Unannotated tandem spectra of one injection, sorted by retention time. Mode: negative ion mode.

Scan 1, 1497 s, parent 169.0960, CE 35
58.935 2
63.919 2
64.068 2
71.012 7
80.074 2
82.028 2
125.095 6
127.088 2
140.069 3
169.096 100

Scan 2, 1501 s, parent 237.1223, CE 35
65.006 1
79.955 2
105.867 1
166.052 25
175.864 1
193.133 16
221.897 1
237.122 100

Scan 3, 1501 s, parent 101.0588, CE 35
56.994 62
60.991 35
73.028 2
99.041 4
101.059 100

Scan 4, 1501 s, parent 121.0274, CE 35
93.033 9
94.991 15
121.027 100

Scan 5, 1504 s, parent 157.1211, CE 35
57.070 1
95.064 1
97.064 2
113.059 11
157.121 100

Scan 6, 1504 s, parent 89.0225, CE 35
50.743 3
57.019 2
59.139 3
64.765 3
74.863 3
79.314 3
89.022 100

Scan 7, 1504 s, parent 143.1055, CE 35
78.998 7
80.073 4
99.043 11
99.079 4
143.106 100

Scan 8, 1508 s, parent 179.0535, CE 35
87.007 67
128.945 49
161.044 86
166.792 51
179.054 100

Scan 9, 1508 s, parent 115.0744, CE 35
59.012 6
68.994 16
71.012 100
71.048 24
115.074 88

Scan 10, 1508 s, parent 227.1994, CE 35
62.887 3
63.032 3
227.200 100

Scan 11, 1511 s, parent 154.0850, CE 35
82.028 6
110.059 8
117.867 6
127.074 6
150.112 6
154.085 100

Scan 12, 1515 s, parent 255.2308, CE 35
91.015 1
99.940 1
166.052 2
178.798 1
255.231 100

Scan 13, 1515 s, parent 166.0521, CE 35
68.994 5
79.955 36
80.963 3
166.052 100

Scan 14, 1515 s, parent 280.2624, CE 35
56.056 19
58.028 72
75.106 20
97.872 26
214.913 40
223.094 26
280.262 100

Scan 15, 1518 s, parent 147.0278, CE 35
61.507 54
62.551 49
66.517 51
71.408 54
74.411 58
86.836 61
121.333 67
147.027 100

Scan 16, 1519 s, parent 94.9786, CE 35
76.968 100
94.979 77

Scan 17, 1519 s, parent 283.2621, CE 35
72.921 1
166.052 2
283.262 100

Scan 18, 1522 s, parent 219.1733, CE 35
219.082 1
219.113 1
219.173 100
219.218 1
219.252 1
219.275 1

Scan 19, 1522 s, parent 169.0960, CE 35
71.012 8
82.028 3
123.864 2
125.095 5
140.069 2
142.121 2
152.107 2
169.096 100

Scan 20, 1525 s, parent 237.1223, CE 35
150.127 1
155.877 1
166.052 31
168.024 1
193.132 16
222.154 1
237.122 100

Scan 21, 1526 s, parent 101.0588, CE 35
56.994 63
60.991 37
99.041 3
101.059 100

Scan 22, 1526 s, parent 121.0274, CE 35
63.971 6
79.955 10
93.033 18
94.991 18
102.116 6
121.027 100

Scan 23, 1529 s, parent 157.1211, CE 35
62.035 2
67.073 2
90.969 4
113.059 10
157.121 100

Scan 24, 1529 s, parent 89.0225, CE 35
71.012 5
73.010 5
75.922 3
89.022 100

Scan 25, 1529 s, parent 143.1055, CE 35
73.028 4
78.998 5
99.043 16
143.106 100

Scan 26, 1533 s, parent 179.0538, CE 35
60.082 79
74.976 78
141.123 84
179.054 100

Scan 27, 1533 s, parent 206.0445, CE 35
79.956 6
166.052 100

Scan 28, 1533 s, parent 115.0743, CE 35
59.012 6
68.994 11
71.012 100
71.048 19
81.113 5
115.074 64

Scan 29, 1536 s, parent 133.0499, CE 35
68.994 11
133.050 100

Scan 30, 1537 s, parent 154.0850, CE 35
94.901 5
127.024 12
131.140 6
146.047 5
154.085 100

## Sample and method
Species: Mus musculus
Instrument: Thermo Q Exactive Orbitrap
Study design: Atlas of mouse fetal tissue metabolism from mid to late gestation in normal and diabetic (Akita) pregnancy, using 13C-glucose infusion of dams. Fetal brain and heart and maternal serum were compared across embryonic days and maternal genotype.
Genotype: wild type dam
Health: normal pregnancy (euglycemic)
Time: embryonic day 18
Treatment: 13C-glucose infusion of dam for 3 hours
Material: fetal brain
Project: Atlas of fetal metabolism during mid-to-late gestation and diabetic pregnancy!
